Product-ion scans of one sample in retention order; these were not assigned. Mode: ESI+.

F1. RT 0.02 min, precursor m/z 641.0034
[499.996, 53], [518.003, 73], [540.002, 113], [562.005, 56], [582.019, 102], [602.022, 1000], [603.031, 154]

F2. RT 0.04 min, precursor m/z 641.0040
[518.006, 44], [540.005, 72], [562.013, 51], [582.016, 98], [601.946, 56], [602.022, 1000], [603.025, 101], [622.034, 58], [637.972, 60], [640.996, 48]

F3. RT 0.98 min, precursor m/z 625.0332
[477.989, 36], [540.006, 102], [558.016, 33], [622.029, 1000], [623.032, 176]

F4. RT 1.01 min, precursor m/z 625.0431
[477.989, 40], [540.006, 101], [558.016, 33], [622.029, 1000], [623.032, 171]

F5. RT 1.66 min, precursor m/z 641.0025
[455.994, 58], [520.001, 65], [582.017, 121], [602.018, 1000], [603.024, 133], [622.030, 99], [641.006, 82]

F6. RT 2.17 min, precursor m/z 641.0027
[518.008, 69], [582.018, 104], [602.024, 1000], [603.025, 139], [622.026, 53], [641.004, 113]

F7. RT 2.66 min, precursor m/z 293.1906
[81.072, 260], [84.083, 185], [95.085, 47], [99.045, 125], [101.024, 118], [102.092, 1000], [103.094, 71], [121.101, 37], [123.117, 654], [124.121, 55], [128.106, 78], [145.049, 894], [146.053, 84], [202.106, 958], [203.109, 97], [228.123, 62], [284.181, 47]

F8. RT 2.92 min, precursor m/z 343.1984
[84.084, 78], [99.046, 67], [102.093, 164], [123.117, 292], [124.074, 55], [124.121, 57], [140.141, 57], [143.094, 56], [145.049, 600], [202.106, 1000], [203.111, 144], [270.916, 74], [341.236, 72]

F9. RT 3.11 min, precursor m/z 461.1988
[89.061, 26], [133.083, 27], [285.129, 21], [459.182, 397], [461.199, 1000]

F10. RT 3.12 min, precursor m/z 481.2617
[86.100, 48], [129.101, 111], [159.090, 37], [186.124, 22], [479.269, 25], [481.262, 1000]

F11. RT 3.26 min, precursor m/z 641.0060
[86.097, 102], [110.070, 52], [129.106, 62], [159.071, 52], [185.164, 140], [270.114, 109], [518.006, 67], [540.007, 64], [582.014, 66], [602.023, 1000], [603.028, 180], [604.039, 58], [622.021, 51], [637.973, 62], [638.271, 67], [641.005, 52]

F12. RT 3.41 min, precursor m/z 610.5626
[70.068, 554], [86.097, 700], [120.081, 1000], [129.101, 546], [133.086, 496], [157.063, 319], [159.074, 715], [187.106, 323], [207.109, 308], [235.103, 354], [263.100, 385], [264.129, 342], [320.129, 623], [341.196, 400], [540.318, 419], [570.821, 450], [571.322, 446], [607.244, 304]

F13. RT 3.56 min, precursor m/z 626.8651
[120.081, 51], [233.163, 42], [395.971, 35], [477.990, 39], [541.009, 48], [542.013, 80], [622.028, 40], [623.030, 407], [624.034, 1000], [625.034, 132]

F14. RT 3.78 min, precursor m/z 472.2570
[89.059, 58], [123.115, 40], [202.106, 52], [218.096, 41], [403.201, 43], [447.237, 50], [469.248, 190], [469.761, 55], [472.257, 1000]

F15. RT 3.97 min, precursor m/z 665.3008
[110.071, 54], [129.100, 39], [602.028, 63], [622.035, 197], [663.279, 37], [665.298, 1000]

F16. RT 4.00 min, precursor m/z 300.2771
[58.072, 70], [81.072, 53], [102.093, 103], [123.117, 143], [140.144, 1000], [141.148, 162], [145.050, 88], [165.052, 61], [171.127, 136], [193.122, 52], [202.105, 65], [209.152, 508], [210.151, 94], [230.927, 47], [235.165, 716], [236.167, 137], [248.946, 51], [259.164, 73], [261.180, 216], [263.732, 82], [275.196, 220]

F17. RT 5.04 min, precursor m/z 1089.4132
[86.098, 171], [120.081, 1000], [129.102, 217], [136.075, 193], [173.128, 128], [213.086, 186], [230.112, 118], [258.143, 748], [270.108, 204], [298.104, 124], [355.125, 189], [385.135, 225], [426.235, 257], [549.196, 206], [554.328, 188], [567.203, 774], [568.210, 222], [683.375, 204], [698.245, 148], [812.414, 231], [813.409, 142], [1039.547, 187]

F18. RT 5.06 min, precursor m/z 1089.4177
[86.098, 252], [120.081, 1000], [129.102, 149], [136.075, 272], [155.067, 166], [169.097, 267], [183.076, 126], [213.084, 131], [230.113, 138], [258.145, 545], [270.107, 222], [298.105, 179], [329.183, 138], [355.126, 239], [385.137, 223], [426.237, 270], [549.191, 192], [567.204, 718], [568.205, 263], [698.254, 155], [812.417, 260], [1039.534, 131]

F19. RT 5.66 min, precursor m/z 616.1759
[393.971, 10], [415.967, 9], [455.987, 25], [475.995, 18], [477.986, 24], [540.005, 52], [555.167, 23], [556.167, 8], [557.165, 248], [558.013, 23], [558.167, 99], [559.176, 13], [614.181, 82], [616.177, 1000]

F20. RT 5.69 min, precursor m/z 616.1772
[540.005, 13], [555.166, 20], [557.164, 314], [558.167, 125], [559.169, 21], [614.181, 68], [616.178, 1000]

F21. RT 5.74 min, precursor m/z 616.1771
[498.149, 14], [555.169, 25], [557.164, 337], [558.167, 124], [559.169, 23], [614.182, 72], [616.177, 1000]

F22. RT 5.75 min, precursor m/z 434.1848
[91.054, 32], [107.086, 191], [111.044, 43], [119.086, 1000], [120.089, 100], [129.054, 39], [133.065, 184], [135.080, 584], [136.084, 45], [143.000, 47], [153.030, 101], [161.012, 31], [166.039, 73], [169.050, 32], [175.044, 81], [178.056, 44], [185.010, 42], [203.022, 49], [233.074, 90], [300.111, 38], [303.119, 73]

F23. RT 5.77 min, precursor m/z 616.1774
[498.149, 13], [555.169, 23], [557.164, 348], [558.167, 133], [559.170, 26], [614.182, 71], [616.177, 1000]

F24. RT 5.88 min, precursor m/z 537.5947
[98.975, 329], [119.085, 1000], [135.080, 272], [140.984, 101], [142.999, 155], [159.002, 138], [161.012, 352], [173.011, 163], [184.074, 213], [185.015, 108], [203.023, 109], [404.026, 114]

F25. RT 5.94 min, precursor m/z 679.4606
[184.073, 74], [521.143, 130], [594.177, 36], [612.171, 57], [616.182, 158], [617.177, 109], [654.166, 41], [656.166, 123], [679.458, 1000]

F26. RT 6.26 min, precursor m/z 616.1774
[393.971, 17], [413.981, 11], [475.998, 11], [477.990, 15], [498.150, 21], [540.007, 49], [555.168, 21], [557.164, 340], [558.014, 17], [558.167, 120], [559.171, 29], [572.152, 15], [614.180, 86], [616.177, 1000]

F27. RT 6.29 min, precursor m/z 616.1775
[475.997, 14], [477.991, 29], [498.156, 14], [540.005, 53], [555.171, 32], [557.163, 378], [558.018, 20], [558.167, 141], [559.167, 29], [572.151, 19], [614.182, 75], [616.177, 1000]

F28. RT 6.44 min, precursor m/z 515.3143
[86.098, 43], [104.108, 452], [146.981, 204], [164.992, 33], [184.073, 48], [313.273, 291], [314.279, 41], [459.248, 1000], [460.252, 142], [478.327, 55]

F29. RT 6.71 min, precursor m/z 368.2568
[109.103, 56], [122.101, 56], [175.131, 67], [184.073, 58], [366.209, 74], [368.257, 1000]

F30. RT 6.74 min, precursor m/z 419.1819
[146.983, 98], [184.071, 27], [221.054, 37], [285.109, 19], [321.142, 177], [341.179, 21], [359.185, 35], [419.183, 1000]

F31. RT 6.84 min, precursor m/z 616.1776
[184.072, 58], [393.968, 43], [413.980, 31], [433.295, 36], [455.982, 43], [475.993, 44], [477.987, 92], [540.003, 270], [557.164, 260], [558.011, 76], [558.170, 53], [614.188, 43], [616.176, 1000]

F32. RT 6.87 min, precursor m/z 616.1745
[184.073, 89], [341.306, 33], [393.973, 38], [413.976, 44], [415.970, 43], [455.986, 86], [475.996, 77], [477.988, 139], [498.151, 36], [540.005, 180], [555.179, 52], [557.165, 190], [558.017, 89], [558.162, 83], [614.186, 63], [614.337, 35], [616.180, 1000]

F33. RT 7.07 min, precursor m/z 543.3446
[86.098, 58], [104.107, 379], [146.982, 192], [341.304, 198], [487.279, 1000], [488.284, 148], [506.363, 36]

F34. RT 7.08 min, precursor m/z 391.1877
[172.954, 44], [180.955, 42], [184.071, 63], [198.968, 122], [216.978, 159], [240.029, 46], [264.268, 131], [265.273, 44], [362.261, 103], [362.762, 77], [371.264, 292], [391.188, 1000]

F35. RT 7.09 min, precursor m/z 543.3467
[86.097, 39], [104.108, 312], [146.981, 207], [341.304, 215], [487.280, 1000], [488.284, 163]

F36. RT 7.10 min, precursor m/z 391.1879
[86.099, 34], [104.107, 51], [136.932, 33], [162.945, 41], [180.958, 80], [184.072, 45], [198.964, 50], [216.978, 136], [258.036, 49], [264.268, 157], [362.263, 118], [362.757, 57], [371.264, 96], [371.766, 76], [372.270, 55], [391.187, 1000]

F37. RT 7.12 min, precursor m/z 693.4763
[86.097, 22], [184.073, 448], [185.076, 29], [487.258, 19], [511.360, 30], [549.483, 62], [550.503, 23], [693.477, 1000]

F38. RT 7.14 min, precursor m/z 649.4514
[184.071, 257], [185.076, 16], [618.161, 13], [647.195, 36], [647.696, 25], [649.449, 1000]

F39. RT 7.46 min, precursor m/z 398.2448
[115.958, 38], [184.071, 76], [256.002, 48], [319.198, 47], [337.204, 82], [338.206, 41], [355.212, 33], [379.253, 31], [396.228, 66], [398.246, 1000]

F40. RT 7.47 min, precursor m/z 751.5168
[146.981, 34], [184.072, 1000], [185.079, 34], [361.271, 101], [385.272, 100], [386.276, 45], [570.522, 37], [609.525, 51], [694.514, 61], [751.521, 427]

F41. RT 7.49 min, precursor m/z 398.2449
[125.001, 25], [184.071, 41], [311.190, 66], [329.198, 33], [337.203, 123], [398.244, 1000]

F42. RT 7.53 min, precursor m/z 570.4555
[89.062, 575], [90.064, 116], [133.084, 1000], [177.111, 492], [184.075, 207], [221.136, 121], [371.226, 532]

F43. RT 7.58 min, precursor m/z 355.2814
[95.087, 21], [125.003, 26], [184.073, 130], [264.271, 75], [265.269, 27], [335.188, 33], [355.282, 1000]

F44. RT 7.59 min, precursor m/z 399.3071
[175.015, 30], [184.073, 18], [217.104, 13], [231.078, 31], [255.998, 12], [311.295, 16], [331.211, 12], [337.207, 20], [399.308, 1000]

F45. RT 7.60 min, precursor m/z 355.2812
[86.098, 42], [124.999, 36], [184.072, 171], [185.074, 65], [264.269, 137], [265.272, 51], [317.174, 27], [335.191, 38], [355.281, 1000]

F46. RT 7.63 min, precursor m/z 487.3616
[180.956, 27], [184.074, 35], [216.976, 18], [253.143, 16], [258.041, 23], [264.263, 21], [362.259, 54], [362.762, 48], [363.270, 20], [371.263, 103], [371.765, 48], [380.273, 46], [487.361, 1000]

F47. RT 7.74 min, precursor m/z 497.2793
[184.074, 72], [441.217, 232], [442.223, 97], [497.278, 1000]

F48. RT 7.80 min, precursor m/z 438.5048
[184.074, 35], [367.195, 54], [438.504, 1000]

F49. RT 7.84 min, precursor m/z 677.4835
[184.072, 140], [675.341, 13], [677.481, 1000]

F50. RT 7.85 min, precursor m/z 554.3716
[184.072, 173], [216.921, 30], [340.318, 42], [490.351, 31], [552.397, 52], [554.372, 1000]

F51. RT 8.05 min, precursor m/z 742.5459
[95.086, 36], [146.981, 43], [164.008, 43], [184.073, 1000], [185.075, 34], [537.524, 36], [599.504, 59], [601.519, 371], [602.523, 213], [603.530, 145], [604.541, 46], [605.493, 37], [683.501, 51], [703.472, 70]

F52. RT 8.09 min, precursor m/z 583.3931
[133.082, 18], [184.076, 27], [519.258, 19], [581.307, 25], [581.356, 25], [583.394, 1000]

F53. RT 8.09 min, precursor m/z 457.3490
[85.029, 233], [144.103, 34], [397.329, 56], [457.350, 1000]

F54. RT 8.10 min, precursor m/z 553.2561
[119.085, 31], [337.197, 33], [338.210, 31], [343.189, 28], [349.218, 34], [419.181, 62], [502.322, 41], [553.255, 1000]

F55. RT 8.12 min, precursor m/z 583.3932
[173.077, 27], [337.201, 22], [519.260, 26], [558.016, 58], [581.318, 79], [583.391, 1000]

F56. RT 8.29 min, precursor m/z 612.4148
[145.102, 20], [184.073, 27], [255.230, 175], [256.233, 32], [283.261, 178], [284.263, 26], [612.415, 1000]

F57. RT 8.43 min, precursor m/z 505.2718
[419.161, 47], [463.274, 124], [464.283, 42], [465.310, 56], [503.262, 51], [503.405, 78], [505.274, 1000]

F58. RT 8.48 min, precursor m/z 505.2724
[419.164, 76], [420.164, 43], [463.274, 62], [502.305, 49], [503.313, 53], [503.377, 47], [505.272, 1000]

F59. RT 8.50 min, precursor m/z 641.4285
[115.076, 13], [283.263, 28], [505.273, 22], [506.278, 14], [556.354, 16], [638.431, 17], [639.390, 167], [641.428, 1000]

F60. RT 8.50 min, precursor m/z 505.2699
[419.162, 82], [502.310, 102], [503.258, 92], [503.318, 50], [503.408, 67], [505.273, 1000]

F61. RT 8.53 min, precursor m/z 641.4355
[184.071, 22], [283.261, 21], [505.278, 20], [621.420, 11], [639.390, 122], [641.434, 1000]

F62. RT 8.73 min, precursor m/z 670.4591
[184.073, 29], [283.265, 45], [311.258, 46], [311.293, 44], [312.296, 15], [447.295, 17], [505.339, 18], [667.419, 20], [668.423, 20], [668.616, 15], [670.457, 1000]

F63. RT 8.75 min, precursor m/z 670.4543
[117.093, 16], [184.072, 32], [283.261, 19], [284.268, 13], [311.255, 30], [311.293, 37], [625.745, 16], [667.426, 29], [668.612, 25], [670.456, 1000]

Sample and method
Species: Mus musculus
Acquired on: impact
Preparation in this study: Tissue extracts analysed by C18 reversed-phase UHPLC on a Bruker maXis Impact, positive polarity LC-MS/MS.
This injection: method: C18 RP-UHPLC positive maXis Impact; material: cervix; treatment: Candida colonization
